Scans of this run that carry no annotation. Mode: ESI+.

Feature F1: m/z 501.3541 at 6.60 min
```text
441.2056=100
484.3995=73
483.3528=23
427.3072=17
401.3007=16
255.1382=13
295.1843=10
469.2882=9
313.2140=9
369.2869=8
```

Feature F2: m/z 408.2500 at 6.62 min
```text
292.1750=100
332.2480=27
360.2472=13
308.2139=9
390.2689=7
361.2496=6
292.8480=5
391.2665=4
```

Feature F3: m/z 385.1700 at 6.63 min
```text
119.0491=100
91.0543=8
95.0492=6
129.0545=5
113.0598=4
```

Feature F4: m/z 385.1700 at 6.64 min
```text
249.1216=100
367.1928=56
265.1044=18
368.2040=11
119.0232=9
231.1628=6
325.2572=4
353.3273=4
```

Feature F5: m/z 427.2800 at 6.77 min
```text
380.3360=100
427.2751=69
258.1486=41
409.3041=17
410.2687=15
367.2735=15
295.1206=12
140.0883=10
269.2043=9
353.2729=8
```

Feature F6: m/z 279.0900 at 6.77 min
```text
279.0934=100
164.1070=2
249.1124=1
178.1228=1
261.1478=1
201.0462=1
```

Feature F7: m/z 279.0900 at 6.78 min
```text
261.2085=100
221.1836=17
243.2278=15
233.2549=13
205.1328=11
260.2375=8
193.1583=8
203.1797=7
237.2069=6
149.0343=6
```

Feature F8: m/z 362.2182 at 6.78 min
```text
292.2019=100
278.0637=87
279.0474=79
344.2337=69
288.1704=25
279.1702=22
288.0481=20
320.1973=18
293.1861=14
344.1107=11
```

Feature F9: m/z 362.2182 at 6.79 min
```text
344.3102=100
345.2096=95
279.1603=25
292.2462=16
99.0704=16
157.0654=15
123.1070=14
169.1069=13
343.3172=12
97.0756=11
```

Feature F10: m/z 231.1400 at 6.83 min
```text
203.1382=100
175.1152=82
189.1382=52
187.1395=39
213.1793=38
135.0834=31
149.0739=27
109.0886=24
173.1143=17
161.0963=12
```

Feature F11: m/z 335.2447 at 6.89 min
```text
317.2579=100
251.1597=60
233.1292=21
277.2105=18
250.1800=13
299.2961=13
307.2599=13
293.2514=12
275.2538=10
123.0539=10
```

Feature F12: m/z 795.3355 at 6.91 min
```text
409.3001=100
777.5880=77
675.3904=58
735.6372=53
763.4935=38
529.3651=32
778.6045=29
665.5809=26
721.6219=25
707.4967=21
```

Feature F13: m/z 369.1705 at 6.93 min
```text
105.0251=100
249.0854=27
351.2282=16
233.1409=11
263.0755=11
309.1822=9
119.0065=4
185.0732=4
295.1660=3
337.2188=3
```

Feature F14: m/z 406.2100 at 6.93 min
```text
304.1655=100
322.1759=61
378.3337=33
220.1077=9
388.2575=8
361.2304=6
306.1808=6
361.1266=5
360.2273=5
233.1170=4
```

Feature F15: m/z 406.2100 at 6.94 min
```text
304.1652=100
388.3027=44
389.2131=41
378.3811=27
360.2508=10
361.2069=9
387.2786=6
306.3005=4
322.2007=4
```

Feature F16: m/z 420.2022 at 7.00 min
```text
403.2261=100
220.0797=76
402.3332=61
292.1776=32
374.3418=20
388.3052=19
291.0423=18
375.3451=12
336.2058=12
401.3127=11
```

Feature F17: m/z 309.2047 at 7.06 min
```text
291.2105=100
277.1880=77
251.2043=16
273.1985=13
239.0754=10
267.2214=10
263.1813=9
249.1761=8
233.2223=8
292.1848=6
```

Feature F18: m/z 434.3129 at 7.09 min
```text
376.2947=100
389.2235=41
416.2826=24
392.2663=22
417.3427=18
434.3131=11
292.2839=9
402.2684=9
388.2861=7
350.2970=5
```

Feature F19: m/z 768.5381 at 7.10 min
```text
751.5497=100
768.5342=74
393.4287=74
750.4155=70
736.6322=42
708.6312=31
722.8240=26
709.9917=24
733.5404=22
409.4494=21
```

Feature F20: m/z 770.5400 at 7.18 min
```text
752.5397=100
753.4377=68
738.5291=41
395.3475=38
712.5874=32
734.4005=28
739.4326=28
761.9717=27
735.6074=26
711.9338=23
```

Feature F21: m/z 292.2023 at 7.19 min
```text
292.2061=100
274.1848=22
209.1185=18
275.1613=6
218.2094=3
273.2672=3
260.1507=2
208.1466=2
246.2588=2
257.1835=1
```

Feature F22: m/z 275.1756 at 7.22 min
```text
219.1205=100
257.1644=67
247.1838=24
149.0475=15
229.2646=15
215.1451=14
233.2062=14
217.2651=12
258.1161=9
153.1007=8
```

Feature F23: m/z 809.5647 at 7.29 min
```text
791.6610=100
434.2407=58
773.3541=40
624.6002=40
777.4323=31
728.4719=30
433.3006=20
416.3732=18
724.3862=17
525.3422=16
```

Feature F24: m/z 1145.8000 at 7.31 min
```text
1085.8607=100
901.8505=68
995.5527=59
1127.6348=58
1053.7131=56
859.5525=51
1015.7101=42
1047.8079=41
1090.4427=39
832.6960=39
```

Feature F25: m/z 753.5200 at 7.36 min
```text
377.2616=100
376.2590=65
378.2646=59
106.8844=7
753.5139=6
332.0532=6
662.4949=6
327.0714=5
703.0714=5
358.0958=5
```

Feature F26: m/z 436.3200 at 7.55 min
```text
377.2953=100
419.2562=33
376.2733=28
436.3183=9
378.2608=9
418.3223=7
```

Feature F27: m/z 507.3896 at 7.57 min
```text
132.0576=100
489.3459=41
376.3468=40
498.5916=13
490.2920=12
447.3123=11
449.3878=10
475.2196=10
456.4716=6
377.3380=4
```

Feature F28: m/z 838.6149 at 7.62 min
```text
653.6306=100
820.5598=13
757.6559=7
652.8074=6
821.5312=6
654.2386=4
751.6920=4
```

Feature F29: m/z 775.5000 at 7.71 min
```text
399.2803=100
400.2541=57
398.2848=56
758.5659=9
```

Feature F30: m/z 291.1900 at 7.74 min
```text
209.1352=100
273.2090=71
274.1806=44
231.2358=18
149.0771=15
233.2266=14
245.2158=13
263.3180=13
235.1800=12
255.2408=11
```

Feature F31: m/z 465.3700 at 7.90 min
```text
378.2619=100
377.3534=65
376.2481=44
447.3099=36
405.3548=14
433.2574=12
448.2870=10
391.3055=10
407.2846=9
352.2079=8
```

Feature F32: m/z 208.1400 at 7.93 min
```text
180.2291=100
190.2359=43
180.8523=20
189.2345=16
126.0422=12
166.2100=10
161.1542=9
121.1296=8
191.1181=7
122.1043=4
```

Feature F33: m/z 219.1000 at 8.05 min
```text
191.1195=100
192.1185=64
201.1672=47
135.0820=22
177.1168=15
161.1479=11
149.0166=10
57.0730=8
159.0613=8
175.1776=8
```

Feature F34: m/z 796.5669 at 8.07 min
```text
421.3967=100
778.7147=83
796.5701=77
739.3975=52
779.6603=50
764.3179=39
399.2916=33
698.6328=29
646.3203=25
611.8617=22
```

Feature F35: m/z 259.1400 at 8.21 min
```text
217.0819=100
203.0565=48
241.1407=17
215.1092=8
231.0943=7
201.1501=5
227.2251=5
149.0090=5
199.1205=5
242.1904=4
```

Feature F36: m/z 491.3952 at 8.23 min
```text
116.1013=100
376.2872=88
473.4271=36
474.3327=13
431.2376=11
433.3009=10
482.8211=10
459.3022=7
171.1905=5
377.2569=5
```

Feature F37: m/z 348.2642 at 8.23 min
```text
348.2641=100
306.1809=35
264.1338=19
292.2016=13
222.1236=2
330.2055=1
```

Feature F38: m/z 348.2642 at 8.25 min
```text
306.2065=100
292.2065=46
264.1530=41
330.3119=28
331.3419=15
316.2491=8
313.2704=7
213.1838=6
320.2475=5
265.2145=5
```

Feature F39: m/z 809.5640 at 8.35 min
```text
791.5959=100
751.5256=76
624.7224=68
792.5101=59
433.2809=53
493.3106=41
680.1865=39
349.2330=38
777.5598=37
434.2348=34
```

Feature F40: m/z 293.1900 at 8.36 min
```text
275.2196=100
209.1334=91
210.1246=41
257.2321=22
247.2471=10
235.2017=7
276.1763=5
251.3009=5
147.1666=5
192.1332=4
```

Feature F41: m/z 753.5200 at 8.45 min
```text
377.3072=100
378.3926=68
376.3522=42
735.5901=26
721.5242=15
736.6423=15
695.5463=8
623.6628=6
693.5370=5
679.5852=4
```

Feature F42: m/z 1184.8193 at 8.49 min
```text
1166.7346=100
1124.0453=74
972.6060=46
1121.7828=45
1097.7716=39
864.5393=35
599.4922=35
1142.0299=33
1152.8433=31
995.4685=28
```

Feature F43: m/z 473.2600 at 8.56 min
```text
372.3235=100
455.3145=93
425.4000=91
456.3182=45
102.0521=44
441.3473=41
371.3010=41
283.1417=41
413.3145=40
426.4523=36
```

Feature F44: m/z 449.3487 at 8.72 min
```text
376.2510=100
431.2590=18
390.3329=6
391.3207=5
393.1263=4
404.4202=3
417.3584=3
```

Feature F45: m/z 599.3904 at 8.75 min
```text
467.4136=100
216.1330=70
298.2329=62
385.3392=55
416.2830=46
302.2052=34
538.4572=9
424.4001=6
581.4596=6
184.1419=5
```

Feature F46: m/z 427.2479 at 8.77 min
```text
410.2199=100
168.1380=11
119.0489=9
202.1070=8
343.1595=6
111.0439=6
123.1169=5
123.0414=4
335.1835=3
353.1948=3
```

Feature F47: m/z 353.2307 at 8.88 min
```text
335.2725=100
171.0523=23
307.2497=23
321.2985=20
317.2536=19
293.1990=16
295.1838=10
277.2589=7
336.2305=7
265.2301=6
```

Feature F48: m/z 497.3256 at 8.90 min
```text
410.2743=100
479.5023=75
439.1814=26
480.3945=25
465.3186=20
437.4868=18
423.4189=13
461.4206=12
409.3477=11
478.5802=10
```

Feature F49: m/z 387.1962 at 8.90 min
```text
331.1305=100
105.0700=31
175.0154=12
387.1930=12
275.0679=9
231.0779=8
```

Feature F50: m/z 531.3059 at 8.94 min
```text
513.3930=100
376.2868=93
514.3620=51
473.4376=42
471.3189=42
391.2221=39
457.4401=30
499.4174=29
399.3912=28
387.2186=23
```

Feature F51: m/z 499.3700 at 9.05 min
```text
499.3629=100
399.2880=65
184.1098=53
302.1874=43
116.0278=20
481.3371=19
198.1687=9
267.2811=8
412.2252=8
441.2743=6
```

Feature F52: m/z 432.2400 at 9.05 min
```text
331.1302=100
387.1927=99
105.0698=62
98.9842=31
121.0646=23
414.2693=10
348.2285=10
362.0245=10
133.0856=10
184.1330=9
```

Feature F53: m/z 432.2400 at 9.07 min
```text
387.2308=100
415.3155=32
414.3329=19
320.9579=16
323.0044=7
318.9355=4
```

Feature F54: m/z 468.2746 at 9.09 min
```text
450.4343=100
410.4748=60
451.4132=59
449.3924=42
408.3705=37
436.3315=29
433.3723=29
407.3433=25
409.7403=25
423.3582=18
```

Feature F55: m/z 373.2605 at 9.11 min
```text
317.1417=100
355.2610=46
356.1940=33
313.2091=6
357.1010=6
327.2815=5
316.3252=5
341.2754=4
299.2886=3
337.3391=3
```

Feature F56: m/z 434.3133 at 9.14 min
```text
376.2594=100
115.0754=72
416.2897=69
350.2430=61
434.3141=51
129.0909=50
249.1592=17
184.1702=13
334.2002=9
334.7282=8
```

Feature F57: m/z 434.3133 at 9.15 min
```text
416.3850=100
417.3031=98
376.3401=45
334.7443=16
389.2792=6
384.9331=5
357.3084=5
418.1454=4
```

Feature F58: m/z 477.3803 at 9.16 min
```text
102.0860=100
390.3310=48
459.3712=34
376.2871=29
460.3205=19
364.3864=15
439.4521=14
419.3169=8
209.1302=7
445.3510=7
```

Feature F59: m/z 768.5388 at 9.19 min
```text
750.6399=100
724.5472=91
751.5730=64
683.5200=53
733.5306=52
627.5806=29
736.4811=25
711.4443=23
708.4680=22
585.5257=20
```

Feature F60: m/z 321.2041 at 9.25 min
```text
245.1982=100
303.2726=11
291.2288=10
289.1675=4
```

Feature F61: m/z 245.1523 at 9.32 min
```text
227.1477=100
217.1920=79
245.1494=56
187.1042=44
203.1486=40
189.1286=32
149.0516=30
175.1173=21
201.2464=18
123.0784=17
```

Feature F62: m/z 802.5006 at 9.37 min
```text
617.6655=100
784.5320=95
770.4751=57
785.4612=44
433.1880=36
767.5795=31
427.3761=26
717.0461=24
371.2325=21
735.7621=21
```

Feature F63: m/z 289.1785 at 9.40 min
```text
289.1776=100
259.1663=41
149.0596=15
271.1686=5
243.1740=3
135.0804=3
229.1586=3
271.1328=2
243.1364=2
187.1116=2
```

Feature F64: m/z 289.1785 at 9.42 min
```text
271.1898=100
259.1935=63
261.1945=24
243.2927=23
149.0211=17
233.1546=15
229.2235=14
231.2215=11
167.1169=10
247.1461=9
```

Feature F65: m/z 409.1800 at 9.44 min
```text
392.2668=100
327.1781=73
336.1706=54
391.3126=31
326.1938=16
390.3983=10
140.1372=8
349.2336=8
309.2697=7
374.3232=7
```

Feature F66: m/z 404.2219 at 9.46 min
```text
376.2591=100
292.2019=23
333.2390=23
386.2767=18
251.1610=18
320.1964=13
320.1600=12
302.1861=12
154.0863=9
334.2434=5
```

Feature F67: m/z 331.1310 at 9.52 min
```text
275.0781=100
175.0190=53
231.0728=34
313.2302=31
227.0672=9
180.9803=8
314.2495=7
209.1551=6
273.2172=6
196.1575=6
```

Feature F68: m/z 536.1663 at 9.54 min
```text
299.0617=100
281.0511=58
149.0448=50
415.0364=44
344.9763=20
359.0284=16
167.0554=14
223.0634=10
221.0841=10
341.0177=8
```

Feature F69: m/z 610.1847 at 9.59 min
```text
355.0698=100
285.0096=92
221.0841=50
299.0616=48
149.0449=43
239.0947=32
281.0510=25
400.9847=25
418.9951=17
344.9764=14
```

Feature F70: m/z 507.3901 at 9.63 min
```text
395.3350=100
489.4744=21
132.0751=20
447.3533=12
449.3985=12
475.3274=7
490.3195=4
431.3875=4
353.3284=4
451.3256=3
```

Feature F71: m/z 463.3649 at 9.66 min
```text
376.3228=100
407.1685=47
446.2644=17
445.3622=15
```

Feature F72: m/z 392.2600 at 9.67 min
```text
308.1970=100
374.2436=53
```

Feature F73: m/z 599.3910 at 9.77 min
```text
298.2390=100
499.3984=94
184.1909=57
216.1444=57
467.4429=41
302.2263=29
385.3251=23
459.3387=10
298.8860=6
581.4620=4
```

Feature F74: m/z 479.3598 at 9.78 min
```text
423.1334=100
193.0623=60
163.0518=34
179.0467=29
392.2544=21
102.1279=15
308.1971=13
161.0363=11
447.1698=10
374.2438=9
```

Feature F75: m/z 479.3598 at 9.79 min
```text
392.3228=100
423.2129=90
447.2522=15
461.3618=6
391.3656=3
424.1988=3
367.1488=3
```

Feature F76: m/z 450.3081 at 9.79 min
```text
392.2541=100
308.1970=52
374.2434=32
377.2626=29
376.2599=5
450.3145=4
```

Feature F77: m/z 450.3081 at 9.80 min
```text
392.3413=100
376.3240=21
377.3504=13
432.4361=8
433.3574=6
405.4152=5
431.5005=4
415.3014=3
```

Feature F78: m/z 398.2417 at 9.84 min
```text
380.2654=100
381.2484=97
337.9966=33
363.3248=20
352.2217=16
366.2753=15
335.3141=13
340.3474=12
362.2813=11
383.2269=9
```

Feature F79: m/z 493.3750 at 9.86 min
```text
392.3016=100
102.0928=65
380.2840=55
381.2802=39
475.2838=31
476.4135=16
435.3609=14
118.0947=10
433.3509=9
461.2068=8
```

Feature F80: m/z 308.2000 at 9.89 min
```text
308.1970=100
207.1126=55
224.1392=33
102.0915=4
290.1874=3
291.1704=3
140.1434=2
225.1232=2
```

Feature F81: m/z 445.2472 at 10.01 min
```text
429.2050=100
427.3470=15
428.2823=6
413.3167=5
385.3108=5
387.2678=5
373.3192=4
399.2523=3
341.0397=3
426.4615=3
```

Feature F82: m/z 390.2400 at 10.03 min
```text
306.1779=100
307.1425=17
333.1439=12
372.2620=11
334.1696=9
289.2277=6
362.2615=5
223.0894=4
288.1819=3
```

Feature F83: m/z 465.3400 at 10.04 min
```text
392.2539=100
308.1967=67
374.2432=41
```

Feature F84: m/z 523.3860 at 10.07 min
```text
132.1055=100
505.3160=40
465.3922=15
491.3368=15
463.3217=14
392.3663=8
514.7238=8
506.2914=6
436.4145=6
449.4443=5
```

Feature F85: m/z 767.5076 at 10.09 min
```text
392.2495=100
749.4458=24
750.4944=13
669.5333=10
376.3647=9
735.4923=9
731.3671=7
381.2864=7
709.6580=6
409.2766=5
```

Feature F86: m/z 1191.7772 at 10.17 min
```text
1104.8710=100
903.7244=89
906.6771=69
1174.0238=64
713.5697=56
925.6870=42
918.3466=41
879.7805=37
1086.9175=36
457.2795=35
```

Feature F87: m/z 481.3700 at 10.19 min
```text
393.3327=100
394.3156=81
392.3488=25
463.4562=13
421.1964=5
462.4210=4
423.3008=4
249.2241=3
```

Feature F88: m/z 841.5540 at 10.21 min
```text
656.7579=100
823.6542=22
655.7921=21
824.7476=16
783.6125=14
809.5120=12
806.6516=12
450.2609=11
615.6019=9
637.5514=8
```

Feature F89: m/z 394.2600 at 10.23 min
```text
310.2023=100
376.2493=63
309.1996=47
394.2600=38
308.1962=17
374.2414=3
```

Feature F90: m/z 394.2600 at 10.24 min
```text
376.2899=100
375.3105=53
310.2574=10
309.2417=9
374.3026=6
376.9957=5
```

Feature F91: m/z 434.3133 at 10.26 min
```text
416.2910=100
417.2970=93
376.2792=60
425.9224=46
350.3102=42
392.3863=37
389.1887=27
319.2702=21
322.9541=19
322.0058=19
```

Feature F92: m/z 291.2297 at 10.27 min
```text
221.1591=100
273.1957=13
221.7756=8
```

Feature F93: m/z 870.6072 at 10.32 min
```text
803.6584=100
852.4991=71
685.7990=57
821.6387=30
853.4138=28
861.7051=18
835.7646=18
699.6414=17
836.6801=17
826.5021=16
```

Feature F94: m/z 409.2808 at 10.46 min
```text
357.2816=100
106.8858=93
109.1011=79
195.1392=74
220.7756=73
132.1351=63
130.9693=61
208.2019=59
91.0608=52
269.7955=51
```

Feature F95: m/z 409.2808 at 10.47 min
```text
392.2908=100
391.4025=52
373.3319=9
349.2491=8
311.2245=7
363.2759=6
374.3881=5
351.2298=5
321.3063=4
310.2108=4
```

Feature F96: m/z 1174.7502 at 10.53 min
```text
1087.7151=100
860.7158=48
1021.2328=48
1145.0718=42
1088.4047=40
1158.1514=39
1142.6809=38
1174.7395=37
878.7200=35
862.4423=34
```

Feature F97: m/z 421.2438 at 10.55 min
```text
319.1910=100
376.3093=72
337.2030=17
403.2982=9
375.2905=7
377.0257=4
320.1008=3
```

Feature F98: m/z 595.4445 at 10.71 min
```text
144.0897=100
204.2225=69
535.4501=49
577.4335=24
537.3684=12
563.5157=8
578.4750=6
144.8607=4
493.5026=4
549.6026=4
```

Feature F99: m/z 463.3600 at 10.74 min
```text
376.2592=100
463.3623=32
102.1278=10
136.0524=8
392.2458=5
251.1621=4
123.0804=3
343.1321=3
137.0962=3
195.1379=3
```

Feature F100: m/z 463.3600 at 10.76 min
```text
376.3300=100
446.2050=62
445.3360=57
405.3121=13
407.1776=11
431.2031=11
403.3184=8
390.2422=7
417.3593=6
361.1585=6
```

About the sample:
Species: Homo sapiens
Acquired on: LTQ Orbitrap Velos
Study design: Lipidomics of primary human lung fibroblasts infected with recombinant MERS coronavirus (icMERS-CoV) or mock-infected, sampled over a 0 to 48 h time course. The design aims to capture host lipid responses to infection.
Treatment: mock infection (control)
Material: primary lung fibroblasts
Method: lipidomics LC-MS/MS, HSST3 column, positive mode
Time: 48 h
Study: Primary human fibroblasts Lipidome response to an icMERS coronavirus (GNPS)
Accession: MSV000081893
